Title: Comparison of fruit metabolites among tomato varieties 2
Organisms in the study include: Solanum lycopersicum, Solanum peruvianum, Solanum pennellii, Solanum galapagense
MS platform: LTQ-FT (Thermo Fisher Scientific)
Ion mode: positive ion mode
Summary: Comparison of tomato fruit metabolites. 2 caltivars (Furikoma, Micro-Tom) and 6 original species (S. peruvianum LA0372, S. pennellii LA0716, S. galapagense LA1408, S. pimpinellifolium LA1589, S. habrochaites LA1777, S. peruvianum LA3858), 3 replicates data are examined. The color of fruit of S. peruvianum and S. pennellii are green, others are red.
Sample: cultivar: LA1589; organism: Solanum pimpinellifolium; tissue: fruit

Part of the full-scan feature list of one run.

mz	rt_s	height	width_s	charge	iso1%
818.407	434	1.5e4	37	-	-
189.069	436	4.7e4	13	-	-
236.183	436	3.0e4	39	-	-
274.092	436	2.8e4	8	-	-
322.294	437	1.8e4	10	-	-
195.087	437	1.7e4	17	-	-
287.161	437	1.1e4	15	-	-
377.041	439	4.1e4	40	-	-
250.038	439	2.8e4	12	-	-
811.914	439	2.0e4	39	-	-
811.413	441	6.5e4	49	-	-
150.058	441	4.8e4	6	-	-
381.035	441	1.9e4	41	-	-
810.874	441	1.2e4	42	-	-
609.258	442	1.5e4	15	-	-
195.087	444	1.8e4	18	-	-
115.087	444	1.3e4	9	-	-
818.909	445	1.5e4	21	-	-
398.256	447	2.6e4	22	-	-
378.025	447	8.5e3	33	-	-
191.085	449	4.3e4	11	-	-
266.232	449	1.9e4	30	-	-
159.113	450	1.9e4	24	-	-
191.085	453	4.7e4	8	-	-
609.289	455	2.1e4	46	-	-
356.209	455	1.1e4	10	-	-
342.085	458	5.4e4	14	-	-
377.041	458	4.2e4	19	-	-
376.028	458	1.1e4	42	-	-
236.184	461	2.8e4	47	-	-
423.016	463	9.1e4	11	-	-
245.076	463	1.5e4	8	-	-
382.029	463	1.1e4	47	-	-
619.043	463	8.5e3	34	-	-
377.031	463	5.2e3	10	-	-
234.061	464	4.7e4	8	-	-
409.019	464	3.9e4	25	-	-
376.041	464	1.7e4	72	-	-
252.217	464	7.6e3	13	-	-
1101.691	466	5.1e4	293	1	75
